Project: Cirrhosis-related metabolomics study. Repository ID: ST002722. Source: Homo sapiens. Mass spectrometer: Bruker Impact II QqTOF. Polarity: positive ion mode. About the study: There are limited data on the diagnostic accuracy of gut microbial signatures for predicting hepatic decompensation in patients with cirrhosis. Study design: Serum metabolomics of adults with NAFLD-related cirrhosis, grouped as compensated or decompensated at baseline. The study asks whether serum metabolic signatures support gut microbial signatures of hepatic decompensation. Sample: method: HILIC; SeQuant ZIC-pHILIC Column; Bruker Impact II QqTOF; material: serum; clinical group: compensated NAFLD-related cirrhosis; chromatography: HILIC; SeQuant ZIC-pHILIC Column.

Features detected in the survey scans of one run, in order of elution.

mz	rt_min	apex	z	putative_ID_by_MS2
137.060	3.02	3.8e3	-
202.144	3.02	3.5e3	-	C10H20NO3+
114.092	3.07	4.1e4	1	C6H12NO+
410.326	3.07	4.7e3	-
171.102	3.07	3.5e3	-
785.592	3.12	5.3e3	1	C48H81O8+
132.102	3.12	4.2e3	-
198.149	3.12	2.6e3	-
128.108	3.16	3.2e3	-
192.106	3.16	3.2e3	1
159.065	3.16	2.9e3	-
227.128	3.21	4.1e4	1
245.138	3.21	4.0e4	1
263.148	3.21	1.1e4	1	C12H23O6+
199.145	3.21	3.1e3	-
243.123	3.26	2.9e3	-
792.488	3.26	2.7e3	1
185.129	3.41	9.8e4	1
151.097	3.41	6.4e4	1
89.060	3.41	9.5e3	-
168.124	3.41	6.4e3	-
133.086	3.41	2.9e3	-
126.092	3.46	9.1e3	-	C7H12NO+
125.107	3.46	4.4e3	-
333.144	3.46	2.9e3	-
143.118	3.46	2.8e3	-
439.223	3.50	3.3e3	1	C25H31N2O5+
178.090	3.55	5.3e3	-
170.118	3.60	3.9e3	-	C9H16NO2+
188.128	3.65	2.5e3	-
153.091	3.70	3.6e3	-
159.066	3.70	2.8e3	-
118.087	3.75	1.4e4	-
100.076	3.75	6.7e3	-
448.307	3.75	3.6e3	1
271.165	3.79	4.8e3	-	C13H23N2O4+
213.112	3.94	7.4e3	-
181.072	3.99	5.2e4	1	Theobromine, C7H8N4O2 [M+H]+
231.123	3.99	8.4e3	1
257.149	3.99	6.3e3	1	C12H21N2O4+
164.074	3.99	4.8e3	-
199.097	4.04	8.7e3	1
217.107	4.04	7.8e3	1
234.134	4.04	3.1e3	-	C10H20NO5+
416.315	4.04	3.0e3	-	C26H42NO3+
362.116	4.09	3.7e3	1
230.085	4.14	2.5e3	-
133.053	4.19	6.3e3	-
134.060	4.24	6.6e4	1
151.087	4.24	1.4e4	1	C8H11N2O+
248.070	4.24	5.0e3	-
450.321	4.24	3.9e3	1	C26H44NO5+
243.134	4.24	3.2e3	-	C11H19N2O4+
149.071	4.24	2.8e3	-
155.082	4.29	6.8e4	1
128.071	4.29	3.1e4	1	C6H10NO2+
109.076	4.29	1.1e4	-
346.121	4.34	2.8e4	1
198.058	4.34	2.1e4	1
183.113	4.34	5.5e3	-	C9H15N2O2+
150.059	4.39	1.8e4	-	C5H12NO2S+
160.097	4.39	1.6e4	1	C7H14NO3+
86.060	4.39	1.5e4	-
703.574	4.39	4.2e3	1
416.193	4.39	3.1e3	-	C19H30NO9+
153.066	4.44	3.2e4	1
524.372	4.44	2.2e4	1	LPC 18:0, C26H54NO7P [M+H]+
544.340	4.44	1.4e4	1	C28H51NO7P+
546.355	4.44	5.5e3	-
136.040	4.44	4.5e3	-
520.340	4.49	5.3e4	1	LPC 18:2, C26H50NO7P [M+H]+
522.355	4.49	2.6e4	1
568.341	4.49	2.8e3	1
496.340	4.53	9.2e4	1	LPC 16:0, C24H50NO7P [M+H]+
494.324	4.53	4.8e3	1
123.056	4.63	4.3e3	-
621.304	4.63	2.8e3	1
176.071	4.68	5.5e3	1
130.066	4.73	3.6e3	-
256.154	4.78	3.7e3	-
203.092	4.82	2.9e4	1
185.081	4.82	2.4e4	1	C9H13O4+
220.118	4.82	1.3e4	1	C9H18NO5+
149.060	4.82	3.5e3	-
167.071	4.82	3.4e3	1
530.279	4.87	2.6e3	1	C26H44NO8S+
633.255	4.92	4.0e3	1
432.309	4.92	3.9e3	1
254.138	4.97	1.7e5	1	C13H16O4 [M+NH4]+
191.107	4.97	2.6e3	-
219.102	5.02	2.7e3	-
448.306	5.07	5.6e3	1
271.164	5.07	4.4e3	-	C13H23N2O4+
155.107	5.12	4.2e3	-
173.118	5.12	3.5e3	-
558.291	5.17	5.9e3	1
114.066	5.17	5.2e3	-
257.149	5.27	1.3e4	1
190.050	5.27	4.1e3	-
209.048	5.32	2.6e3	-
